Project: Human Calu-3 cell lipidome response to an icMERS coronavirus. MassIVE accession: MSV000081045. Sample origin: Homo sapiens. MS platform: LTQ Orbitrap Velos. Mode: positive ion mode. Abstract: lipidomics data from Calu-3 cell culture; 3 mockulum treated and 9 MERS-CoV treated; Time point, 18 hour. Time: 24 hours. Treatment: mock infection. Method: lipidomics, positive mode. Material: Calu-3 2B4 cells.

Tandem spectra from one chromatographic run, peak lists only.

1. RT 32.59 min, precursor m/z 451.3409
433.442, 100
434.434, 31
391.369, 22
378.438, 13
377.372, 11
395.335, 9
154.950, 8
392.396, 6
393.330, 6
349.247, 6
367.059, 6
125.091, 6
123.030, 4
369.286, 4
245.030, 4
409.335, 4
407.241, 4
421.905, 4
366.109, 4
432.336, 3
249.311, 3
351.357, 3
283.179, 3
209.872, 3
309.201, 3
275.211, 3
329.343, 3
339.379, 3

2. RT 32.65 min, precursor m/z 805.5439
414.269, 100
415.271, 63
413.266, 61
606.552, 53
184.073, 33
302.145, 8
301.139, 7
605.544, 7
185.077, 4
533.822, 3
659.201, 3
734.017, 3
319.007, 3
482.781, 3
315.098, 3
178.125, 3
195.977, 3
362.094, 3
263.907, 3
378.257, 2

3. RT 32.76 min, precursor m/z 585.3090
567.544, 100
194.944, 78
568.564, 46
576.604, 40
413.422, 35
529.401, 33
525.329, 32
549.467, 21
566.808, 18
526.448, 17
500.195, 17
527.547, 16
541.118, 15
539.688, 15
523.904, 13
542.072, 13
461.506, 13
471.509, 11
304.214, 11
467.361, 11
501.071, 10
363.352, 9
258.181, 9
509.130, 9
375.084, 9
398.485, 9
273.240, 9
521.562, 9

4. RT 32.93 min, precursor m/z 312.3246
294.333, 100
295.298, 34
277.323, 17
252.291, 14
267.248, 13
270.191, 11
254.208, 10
226.274, 9
227.012, 9
276.244, 8
228.137, 8
242.209, 8
238.219, 8
269.168, 7
284.282, 6
185.202, 6
237.129, 6
259.281, 6
266.317, 5
183.135, 5
213.197, 5
214.081, 5
126.048, 5
253.240, 4
97.036, 4
241.214, 4
111.052, 4
151.118, 4

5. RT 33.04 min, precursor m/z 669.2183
651.694, 100
584.286, 61
609.498, 44
650.812, 41
652.528, 39
295.288, 32
584.992, 25
633.886, 22
608.503, 22
613.478, 20
587.795, 16
555.294, 16
545.704, 15
475.171, 15
624.311, 15
611.491, 14
539.336, 14
571.760, 14
510.521, 13
283.287, 13
625.403, 13
497.484, 12
612.601, 12
207.124, 12
483.661, 12
323.331, 12
340.049, 11
387.396, 11

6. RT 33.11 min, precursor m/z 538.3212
477.271, 100
538.324, 99
104.107, 48
167.980, 46
184.073, 10
495.282, 6
419.851, 4
478.866, 4
283.047, 2
281.050, 2
128.953, 2
304.903, 1
360.841, 1
125.000, 1
301.059, 1
417.036, 1

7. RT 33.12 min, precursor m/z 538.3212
477.337, 100
167.919, 9
520.564, 8
521.427, 7
478.342, 6
505.191, 4
480.401, 2
495.266, 2
479.184, 2
281.089, 1
519.674, 1

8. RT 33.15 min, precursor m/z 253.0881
235.139, 100
210.919, 72
194.958, 53
192.980, 49
236.163, 25
196.186, 23
59.073, 15
217.168, 13
138.069, 11
207.195, 11
122.991, 10
151.059, 9
109.031, 8
168.977, 8
179.116, 7
137.124, 7
177.012, 6
189.115, 6
83.074, 5
175.013, 5
225.253, 5
139.044, 5
165.186, 4
234.248, 4
197.186, 3
99.090, 3
161.088, 3
157.130, 2

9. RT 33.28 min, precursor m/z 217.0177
157.029, 100
198.966, 83
155.066, 60
173.132, 46
175.169, 22
175.975, 16
110.999, 16
157.969, 10
189.158, 10
147.125, 5
161.170, 5
128.909, 4
115.105, 4
174.001, 3
135.083, 3
114.139, 2
133.973, 2
183.224, 2
85.001, 2
148.904, 2
95.044, 2
121.055, 1
107.955, 1
199.865, 1

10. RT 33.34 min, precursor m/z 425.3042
369.288, 100
407.384, 30
341.248, 20
408.336, 10
370.350, 9
406.497, 8
313.173, 7
365.272, 5
351.293, 5
245.213, 4
368.413, 4
367.355, 3
323.303, 3
285.260, 3
165.135, 2
269.273, 2
353.430, 2
219.142, 2
267.266, 2
383.414, 2
389.397, 2
233.182, 2
325.211, 2
295.223, 2
123.011, 2
381.241, 2
287.250, 1
149.120, 1

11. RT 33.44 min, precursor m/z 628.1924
371.187, 100
555.668, 79
445.186, 53
554.607, 49
341.374, 45
593.090, 45
611.572, 44
609.853, 37
610.704, 35
355.216, 32
542.750, 25
541.872, 23
468.538, 22
597.693, 22
223.129, 19
453.522, 19
515.490, 18
524.611, 17
225.132, 16
543.517, 15
556.583, 13
568.665, 13
612.627, 12
585.448, 12
596.628, 12
570.509, 11
342.407, 11
553.599, 10

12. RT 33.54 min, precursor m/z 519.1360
281.050, 100
210.185, 68
299.061, 66
149.045, 64
147.065, 27
415.037, 26
475.316, 24
227.211, 22
326.964, 22
128.953, 20
341.017, 16
344.975, 16
221.085, 15
364.277, 12
476.321, 12
169.208, 8
210.156, 7
134.936, 7
198.914, 6
382.837, 6
169.891, 6

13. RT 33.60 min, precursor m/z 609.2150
591.440, 100
590.643, 49
592.368, 37
553.282, 27
183.972, 22
550.803, 20
573.690, 20
525.145, 18
552.483, 16
549.485, 15
548.567, 12
534.984, 11
283.237, 11
566.063, 11
399.186, 8
551.670, 8
295.053, 8
343.417, 8
565.239, 7
600.522, 7
487.454, 7
149.148, 7
574.568, 7
467.308, 6
471.791, 6
530.274, 6
347.233, 6
520.506, 6

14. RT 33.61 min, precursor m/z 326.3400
326.341, 100
307.299, 2
308.302, 1
266.989, 1
311.941, 1
95.085, 1

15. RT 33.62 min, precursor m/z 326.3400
308.286, 100
290.356, 37
309.350, 36
267.127, 34
250.921, 29
289.322, 21
307.299, 21
282.279, 13
284.266, 13
266.078, 13
256.281, 9
291.316, 9
234.255, 8
124.127, 8
283.182, 8
249.316, 6
95.015, 6
268.312, 6
298.233, 6
172.008, 5
245.101, 5
241.241, 5
121.086, 5
123.144, 4
238.194, 4
111.090, 4
109.043, 4
164.128, 4

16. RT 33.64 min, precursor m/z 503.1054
281.051, 100
149.045, 85
299.061, 56
415.036, 52
147.066, 39
326.965, 32
344.976, 32
221.084, 28
341.017, 25
359.028, 15
167.055, 8
239.095, 7
348.362, 3
399.005, 3
324.986, 2
225.043, 2
349.366, 1

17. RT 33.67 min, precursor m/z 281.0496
263.249, 100
264.220, 55
245.178, 36
246.272, 24
179.174, 5
221.131, 4
184.116, 4
165.103, 3
151.078, 3
189.176, 2
120.989, 2
109.133, 2
142.120, 2
170.153, 2
135.046, 2
95.106, 2
123.146, 2
137.111, 2
128.135, 2
223.112, 2
185.202, 2
207.148, 2
198.239, 2
143.080, 2
224.186, 2
171.068, 2
267.066, 2
175.059, 2

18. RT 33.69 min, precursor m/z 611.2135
356.132, 100
593.603, 81
355.090, 62
592.676, 44
553.462, 31
594.400, 30
555.435, 26
551.514, 18
526.116, 17
602.771, 17
575.566, 16
552.665, 16
597.705, 12
221.182, 11
536.173, 11
550.741, 10
579.794, 10
566.878, 10
441.450, 10
300.007, 9
267.116, 9
538.498, 9
474.430, 9
371.308, 9
537.476, 8
535.323, 7
372.197, 7
498.417, 7

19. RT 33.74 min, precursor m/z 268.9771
251.220, 100
233.218, 38
252.266, 18
234.227, 13
186.932, 10
109.061, 7
212.265, 5
177.124, 5
209.223, 5
223.241, 5
97.126, 4
215.251, 4
142.071, 4
137.075, 4
163.187, 3
181.108, 3
165.111, 3
191.221, 3
114.058, 3
135.053, 3
227.052, 3
198.169, 3
151.090, 3
167.077, 3
95.048, 3
205.220, 3
127.983, 2
149.104, 2

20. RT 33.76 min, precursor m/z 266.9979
267.001, 100
224.979, 36
223.978, 10
227.925, 6
237.920, 4
250.968, 4
169.086, 2
121.100, 2
248.244, 2
95.085, 1
109.101, 1
249.161, 1
128.955, 1
249.219, 1
107.086, 1
242.303, 1
117.123, 1
249.182, 1

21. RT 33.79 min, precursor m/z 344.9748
128.953, 100
201.128, 95
121.102, 66
104.992, 64
203.181, 63
262.981, 61
161.132, 57
95.086, 56
135.116, 55
109.101, 51
313.257, 49
175.149, 46
102.867, 45
243.070, 43
290.724, 43
261.186, 42
121.162, 41
174.147, 38
128.824, 37
92.035, 36
184.932, 36

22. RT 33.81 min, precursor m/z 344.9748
327.369, 100
261.268, 56
328.285, 46
313.252, 44
263.173, 36
203.202, 27
289.324, 25
217.080, 19
326.723, 19
221.065, 17
249.295, 16
195.130, 15
303.336, 15
237.219, 13
287.323, 13
251.204, 13
177.023, 12
207.180, 11
285.295, 11
135.106, 11
175.112, 10
270.209, 10
286.263, 9
189.214, 9
159.110, 8
149.127, 8
201.027, 8
205.096, 8

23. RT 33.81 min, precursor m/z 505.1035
149.045, 100
281.051, 63
283.048, 63
417.034, 62
147.065, 42
301.058, 35
299.061, 31
328.963, 31
346.973, 29
282.051, 27
343.015, 23
151.041, 23
221.084, 22
300.062, 15
150.043, 14
361.025, 13
344.976, 12
326.964, 12
223.081, 12
345.976, 10
167.055, 10
341.017, 10
416.037, 10
327.965, 9
415.035, 8
222.085, 7
342.017, 6
359.028, 6

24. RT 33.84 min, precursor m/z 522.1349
506.106, 100
283.052, 22
503.412, 19
504.477, 18
282.032, 16
284.023, 16
281.004, 10
367.444, 6
300.037, 5
301.985, 5
301.007, 3
299.243, 3
418.079, 2
328.348, 2
462.432, 2
368.396, 2
366.365, 1
416.169, 1
184.069, 1
223.067, 1
417.224, 1

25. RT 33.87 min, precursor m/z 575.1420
557.586, 100
556.560, 35
183.968, 33

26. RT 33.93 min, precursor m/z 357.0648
357.067, 100
287.007, 49
268.996, 34
286.010, 32
267.999, 22
285.009, 20
266.999, 15
338.342, 6
212.237, 4
184.206, 3
341.036, 3
270.974, 2
270.316, 2
340.038, 1
269.978, 1
128.953, 1
339.345, 1
91.057, 1
316.859, 1

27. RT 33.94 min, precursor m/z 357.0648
268.968, 100
286.973, 27
266.968, 26
267.958, 24
338.418, 23
339.336, 15
341.070, 10
270.041, 8
285.045, 8
270.984, 7
285.953, 7
340.397, 4
212.189, 4
184.185, 4
324.332, 3
301.328, 3
296.353, 2
300.290, 2
325.339, 2
297.194, 2
283.257, 2
185.147, 1
245.138, 1
231.116, 1
273.186, 1

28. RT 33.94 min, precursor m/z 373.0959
357.067, 100
287.006, 85
268.995, 55
285.009, 21
266.998, 15
286.009, 13
267.999, 10
187.111, 7
354.360, 6
283.049, 6
128.953, 6
341.032, 5
149.045, 4
283.262, 4
301.059, 4
201.127, 4
246.959, 3
270.973, 3
196.040, 3
169.892, 2
355.299, 2
197.040, 2
230.068, 2
244.056, 2
175.015, 2
182.886, 2
130.113, 2

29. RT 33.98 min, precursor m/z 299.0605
281.252, 100
243.230, 69
283.165, 34
282.265, 26
239.119, 16
253.270, 15
263.300, 15
199.104, 11
240.168, 10
271.297, 9
241.189, 8
264.164, 7
128.865, 6
197.090, 5
83.096, 5
71.098, 5
211.187, 4
98.063, 4
137.047, 4
123.008, 4
167.191, 4
139.060, 4
266.990, 4
165.120, 3
251.964, 3
244.027, 3
149.193, 3
233.290, 3

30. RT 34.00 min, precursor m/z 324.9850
307.294, 100
289.267, 58
308.281, 16
290.236, 11
149.068, 8
135.029, 7
282.338, 7
163.132, 6
94.982, 6
306.251, 5
240.278, 5
97.032, 5
212.193, 5
81.094, 5
111.122, 5
254.251, 5
184.136, 5
265.224, 4
191.112, 4
283.314, 4
123.044, 4
268.231, 4
136.997, 4
121.018, 4
139.123, 4
177.108, 3
193.162, 3
267.147, 3

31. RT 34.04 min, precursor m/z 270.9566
253.245, 100
235.213, 42
211.182, 38
159.093, 16
165.118, 14
234.252, 13
161.198, 13
197.052, 12
212.196, 11
252.282, 10
215.207, 10
128.970, 10
97.061, 8
229.168, 7
85.063, 6
185.159, 6
228.156, 6
149.074, 6
73.889, 5
88.012, 5
201.110, 5
137.128, 4
224.144, 4
171.105, 3
93.113, 3
216.219, 3
125.091, 3
58.991, 2

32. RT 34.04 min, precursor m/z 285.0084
249.248, 100
267.258, 91

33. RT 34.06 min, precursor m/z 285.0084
267.252, 100
249.179, 47
268.935, 39
268.185, 11
266.255, 10
247.216, 7
250.270, 7
242.915, 7
225.156, 6
185.169, 3
211.054, 3
228.144, 3
248.234, 3
229.263, 3
143.083, 3
167.071, 3
115.094, 3
192.245, 3
241.028, 2
213.212, 2
135.054, 2
195.117, 2
151.103, 2
222.931, 2
138.025, 2
137.120, 2
109.130, 2
123.113, 2

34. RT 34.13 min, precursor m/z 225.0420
208.879, 100
207.142, 86
179.147, 17
211.000, 11
151.044, 11
182.094, 9
165.113, 8
183.209, 8
189.160, 8
184.003, 7
100.031, 7
123.054, 7
169.053, 6
164.010, 3
137.084, 3
140.091, 3
124.112, 2
167.076, 2
111.083, 2
108.990, 2
141.006, 2
155.095, 2
139.059, 2
95.021, 2
209.941, 2
101.020, 2
144.919, 2
197.214, 2

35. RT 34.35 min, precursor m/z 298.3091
280.178, 100
281.183, 91
263.266, 24
245.183, 21
256.143, 14
239.213, 13
238.186, 9
183.010, 8
282.021, 7
171.118, 6
185.168, 6
240.196, 5
269.972, 5
220.265, 4
125.150, 4
242.262, 4
128.957, 3
205.063, 3
226.972, 3
180.110, 3
169.041, 3
255.159, 3
257.906, 3
213.106, 3
210.106, 3
167.119, 3
142.145, 2
224.052, 2

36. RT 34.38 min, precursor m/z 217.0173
156.995, 100
154.992, 58
173.003, 55
199.050, 42
175.948, 12
175.012, 11
189.151, 9
115.112, 7
161.145, 6
198.213, 6
200.148, 5
129.043, 5
140.917, 5
149.084, 4
158.014, 4
114.090, 3
121.009, 3
171.177, 2
111.116, 2
159.105, 1
147.022, 1

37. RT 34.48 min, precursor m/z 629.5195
517.461, 100
431.386, 24
543.503, 17
487.475, 10
475.481, 8
461.361, 5
518.483, 5
364.319, 4
476.486, 2
599.607, 2
500.480, 2
573.505, 2
614.538, 1
557.575, 1
612.540, 1
544.524, 1
363.362, 1

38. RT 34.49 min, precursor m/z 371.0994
195.036, 100
116.968, 22
268.949, 8
310.996, 6
285.009, 5
95.085, 5
266.998, 4
352.359, 4
355.069, 4
329.006, 4
109.101, 3
97.101, 3
159.015, 2
118.983, 2
128.953, 2
192.897, 2
340.357, 2
111.117, 2
353.044, 2
123.116, 2
137.132, 1
184.855, 1
134.978, 1
325.327, 1
323.328, 1
353.358, 1

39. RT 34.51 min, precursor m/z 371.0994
355.115, 100
329.051, 27
352.416, 22
353.321, 19
259.198, 15
194.948, 8
129.018, 7
241.120, 7
147.036, 6
311.025, 5
203.159, 3
354.277, 3
110.994, 2
109.046, 2
295.056, 2
97.125, 2
237.168, 2
325.330, 2
315.270, 2
313.164, 2
95.069, 1
301.314, 1
133.064, 1
252.902, 1
289.066, 1
245.249, 1
161.024, 1
312.231, 1

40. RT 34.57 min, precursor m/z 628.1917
542.453, 100
452.975, 87
451.978, 19
542.884, 14
569.352, 13
368.877, 12
128.953, 12
350.872, 12
353.038, 10
456.388, 10
146.981, 9
450.983, 8
598.503, 8
100.112, 8
540.905, 8
344.279, 7
214.751, 7
406.961, 7
495.531, 7
135.014, 6

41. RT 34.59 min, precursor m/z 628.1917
542.571, 100
569.323, 88
341.325, 83
610.578, 75
611.539, 61
371.181, 58
598.667, 54
609.605, 44
223.113, 40
355.224, 39
592.953, 36
543.223, 30
529.523, 21
587.164, 21
596.491, 15
512.663, 15
445.205, 15
501.579, 14
591.803, 13
207.003, 13
571.252, 13
544.016, 12
516.569, 12
487.796, 12
413.371, 11
570.270, 11
469.343, 11
583.827, 10

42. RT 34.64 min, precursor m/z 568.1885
519.146, 100
371.104, 47
550.535, 14
507.543, 10
551.597, 9
549.535, 8
512.387, 6
503.243, 4
508.428, 3
511.397, 3
493.512, 3
483.377, 3
510.329, 3
355.193, 3
451.309, 2
525.466, 2
532.513, 2
523.500, 2
533.546, 2
517.526, 2
535.459, 2
163.171, 2
519.826, 1
509.349, 1
281.215, 1
435.377, 1
484.147, 1
491.478, 1

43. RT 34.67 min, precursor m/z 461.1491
443.390, 100
444.244, 21
401.161, 20
357.082, 18
442.423, 18
349.338, 13
453.112, 11
306.250, 11
417.183, 10
405.232, 10
445.132, 8
373.188, 6
403.349, 6
415.377, 6
141.075, 6
377.225, 6
419.374, 6
379.043, 6
404.063, 5
387.291, 5
155.146, 5
355.149, 5
363.349, 5
356.136, 5
376.147, 5
137.125, 4
392.328, 4
375.457, 4

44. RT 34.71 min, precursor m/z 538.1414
520.678, 100
521.316, 94
505.243, 50
519.539, 33
477.556, 16
453.261, 15
502.226, 13
281.144, 12
480.401, 12
283.134, 11
479.076, 10
419.818, 9
478.431, 8
503.503, 8
522.591, 7
401.002, 6
453.905, 5
408.382, 5
475.727, 5
493.756, 5
299.103, 5
339.306, 5
506.534, 5
366.338, 5
433.210, 5
253.230, 5
404.341, 4
223.094, 4

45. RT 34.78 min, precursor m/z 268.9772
251.184, 100
233.192, 43
252.247, 26
186.933, 18
234.235, 15
209.195, 7
109.045, 7
163.145, 6
122.958, 6
134.983, 5
139.067, 5
197.816, 5
97.036, 4
205.153, 4
149.118, 4
212.153, 4
141.147, 4
177.028, 3
99.122, 3
185.204, 3
95.124, 3
250.306, 3
169.163, 3
127.101, 3
142.043, 3
184.153, 3
181.132, 2
165.049, 2

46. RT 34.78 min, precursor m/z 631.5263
631.527, 100
519.402, 16
518.399, 15
476.401, 8
432.339, 8
433.341, 4
545.467, 4
477.405, 4
517.396, 3
431.337, 3
544.465, 3
454.974, 2
475.397, 2
488.403, 1
558.478, 1
364.275, 1
616.506, 1
559.484, 1
462.334, 1
363.273, 1
463.335, 1
489.404, 1
365.284, 1
140.106, 1
501.415, 1
557.476, 1

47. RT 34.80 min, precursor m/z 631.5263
518.463, 100
519.417, 91
432.362, 26
517.471, 18
545.503, 16
544.523, 15
433.358, 13
476.444, 13
431.381, 8
488.436, 8
477.439, 6
489.424, 6
462.428, 5
364.294, 5
475.458, 5
463.405, 4
558.510, 3
365.266, 3
613.592, 3
543.523, 3
501.464, 2
601.654, 2
600.495, 2
502.421, 2
366.334, 2
615.536, 2
487.458, 2
616.615, 2

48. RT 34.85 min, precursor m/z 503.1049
281.051, 100
149.045, 86
415.036, 60
299.061, 56
147.065, 41
326.965, 39
344.976, 36
221.084, 26
341.017, 26
359.028, 16
167.055, 9
239.095, 6
348.361, 5
128.953, 5
349.367, 2
446.248, 2
283.032, 2
199.053, 2
435.053, 2
260.747, 2
126.938, 2
400.124, 2
236.179, 1
99.076, 1

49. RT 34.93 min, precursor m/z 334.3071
316.273, 100
317.217, 15
249.030, 12
290.197, 11
274.262, 9
306.323, 9
246.217, 8
252.253, 7
231.104, 6
264.002, 6
276.082, 6
315.297, 6
288.268, 5
136.053, 5
278.265, 5
261.170, 4
190.223, 4
168.149, 4
180.138, 4
127.058, 4
234.173, 4
292.177, 4
108.014, 4
222.261, 4
298.322, 4
124.113, 4
171.156, 3
274.995, 3

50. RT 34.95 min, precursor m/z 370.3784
195.036, 100
352.357, 15
116.968, 10
329.007, 9
310.997, 7
268.950, 6
353.043, 6
159.015, 3
128.953, 3
95.085, 2
97.101, 2
123.117, 2
161.030, 2
252.956, 2
102.091, 2
295.002, 2
324.326, 2
109.101, 2
118.984, 2
192.898, 2
106.086, 1
323.332, 1
111.117, 1
310.311, 1

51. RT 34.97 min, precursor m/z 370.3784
355.111, 100
352.323, 87
329.009, 44
353.214, 25
194.935, 14
334.273, 11
335.383, 10
311.007, 9
323.274, 8
294.872, 8
324.319, 7
296.312, 5
310.201, 5
340.321, 5
327.095, 4
287.170, 4
123.955, 4
309.348, 3
328.107, 3
269.077, 2
215.187, 2
253.053, 2
283.074, 2
312.208, 2
123.053, 2
211.252, 2
317.266, 2
316.244, 2
